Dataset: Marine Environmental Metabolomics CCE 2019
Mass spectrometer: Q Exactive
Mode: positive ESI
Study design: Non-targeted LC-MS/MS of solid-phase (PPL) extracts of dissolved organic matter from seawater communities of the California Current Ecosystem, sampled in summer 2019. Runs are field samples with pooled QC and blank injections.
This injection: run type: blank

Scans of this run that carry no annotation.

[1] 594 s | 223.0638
# Minor (0-15%)
85.0655	87.9111	121.1014	149.0229	158.9728	177.0915	177.1273	207.0318
# Dominant (50-100%)
223.0638

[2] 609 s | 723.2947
# Minor (0-15%)
105.0698	133.0087	178.8910	184.0736	423.1806	469.3487	517.3461	573.3645	591.3795	627.3546	698.8807
# Intermediate (15-50%)
607.3949	723.2925
# Dominant (50-100%)
605.3947	641.3709	643.3701

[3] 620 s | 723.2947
# Minor (0-15%)
184.0738	569.4175	573.3692	591.3791	627.3530	629.3531
# Intermediate (15-50%)
607.3941	723.2960
# Dominant (50-100%)
605.3947	641.3713	643.3693

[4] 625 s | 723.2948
# Minor (0-15%)
150.9581	569.4180	573.3687	591.3806	627.3550	629.3523
# Intermediate (15-50%)
607.3936	723.2960
# Dominant (50-100%)
605.3952	641.3714	643.3694

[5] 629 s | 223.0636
# Intermediate (15-50%)
75.9750	91.9532	93.0703	95.0857	107.0862	149.0235	149.0964	163.0752	163.1120	177.1282
# Dominant (50-100%)
223.0641

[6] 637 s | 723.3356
# Minor (0-15%)
81.0705	95.0860	150.9577	569.4172	573.3687	575.3566	591.3797	627.3561	629.3539
# Intermediate (15-50%)
607.3934
# Dominant (50-100%)
605.3947	641.3713	643.3693

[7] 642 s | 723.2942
# Minor (0-15%)
81.0705	95.0860	150.9577	569.4175	573.3681	591.3791	627.3552	629.3532
# Intermediate (15-50%)
607.3934	723.2952
# Dominant (50-100%)
605.3947	641.3712	643.3691

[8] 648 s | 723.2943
# Minor (0-15%)
81.0695	95.0850	150.9578	490.3354	569.4174	573.3684	591.3786	627.3559	629.3535
# Intermediate (15-50%)
607.3934	723.2957
# Dominant (50-100%)
605.3948	641.3714	643.3692

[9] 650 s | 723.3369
# Minor (0-15%)
81.0705	95.0862	150.9578	490.3361	569.4174	573.3688	591.3782	627.3546	629.3550
# Intermediate (15-50%)
607.3935
# Dominant (50-100%)
605.3948	641.3715	643.3693

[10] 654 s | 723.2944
# Minor (0-15%)
81.0707	95.0861	109.1015	121.1022	150.9578	151.9603	490.3345	522.3633	569.4203	573.3684	575.3683	591.3760	627.3558	629.3526	687.3138
# Intermediate (15-50%)
607.3942	723.2988
# Dominant (50-100%)
605.3949	641.3714	643.3693

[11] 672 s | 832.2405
# Minor (0-15%)
227.0229	268.9787	281.0511	283.0293	303.0217	344.9758	373.0800	418.9953	429.0883
# Intermediate (15-50%)
149.0454	167.0557	221.0846	225.0429	239.0951	285.0099	359.0281	415.0377
# Dominant (50-100%)
91.0580	299.0617	355.0703

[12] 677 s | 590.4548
# Minor (0-15%)
83.0846	93.0688	97.1000	107.0842	109.0998	121.0996	123.1153	133.0995	135.1151	145.0993	251.2007	301.2372	427.3939	437.3783	445.4045
# Intermediate (15-50%)
81.0690	95.0844	487.4148	505.4256	509.3760
# Dominant (50-100%)
455.3885	473.3994

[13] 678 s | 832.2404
# Minor (0-15%)
266.9990	268.9783	281.0513	283.0311	303.0216	342.9979	415.0374	418.9940	429.0892	717.8449
# Intermediate (15-50%)
149.0446	167.0556	221.0848	225.0427	285.0098	344.9780	359.0285	373.0830
# Dominant (50-100%)
91.0580	239.0953	299.0619	355.0704

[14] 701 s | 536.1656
# Minor (0-15%)
91.0580	221.0845	223.0638	225.0431	239.0950	281.0511	283.0305	359.0286	415.0368	503.1082
# Intermediate (15-50%)
149.0450	167.0556	344.9767
# Dominant (50-100%)
299.0619

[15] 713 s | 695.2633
# Minor (0-15%)
91.9475	523.3763	541.3883	561.3531	579.3627	595.3304	597.3284	613.4308	615.4273	659.2892	677.2551
# Intermediate (15-50%)
559.3537	577.3646	615.3379
# Dominant (50-100%)
613.3407	695.2642

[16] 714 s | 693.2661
# Minor (0-15%)
81.0704	95.0863	559.3531	573.4521	595.3341	597.4067	613.4317
# Intermediate (15-50%)
577.3640	613.3391
# Dominant (50-100%)
611.4250

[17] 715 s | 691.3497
# Minor (0-15%)
81.0706	573.4481	597.4097
# Intermediate (15-50%)
595.4089	611.4261	691.3522
# Dominant (50-100%)
609.4262

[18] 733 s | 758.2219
# Minor (0-15%)
221.0846	227.0222	281.0513	283.0308	285.0100	341.0177	342.9976	355.0698	415.0358	429.0888	503.1072
# Intermediate (15-50%)
91.0580	149.0450	167.0556	225.0432	239.0950	344.9768	359.0286
# Dominant (50-100%)
299.0619

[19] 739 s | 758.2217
# Minor (0-15%)
221.0849	227.0227	281.0511	283.0309	285.0097	341.0184	342.9984	355.0709	373.0808	415.0367	429.0890	503.1088
# Intermediate (15-50%)
91.0580	149.0450	167.0555	225.0431	239.0950	344.9769	359.0287
# Dominant (50-100%)
299.0619

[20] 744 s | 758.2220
# Minor (0-15%)
221.0843	245.8271	281.0523	285.0094	342.9988	344.9763	355.0704	415.0372	429.0888	503.1069	644.4532	721.4279
# Intermediate (15-50%)
91.0580	149.0451	167.0557	225.0426	239.0946	359.0284
# Dominant (50-100%)
299.0619

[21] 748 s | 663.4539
# Minor (0-15%)
663.4521
# Intermediate (15-50%)
327.0780	383.1409	551.3284	607.3926
# Dominant (50-100%)
439.2036	495.2663

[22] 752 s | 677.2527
# Minor (0-15%)
141.9905	145.1317	298.9010	300.9585	340.3102	354.9009	559.3488	595.3265	641.2875
# Intermediate (15-50%)
597.3250
# Dominant (50-100%)
677.2538
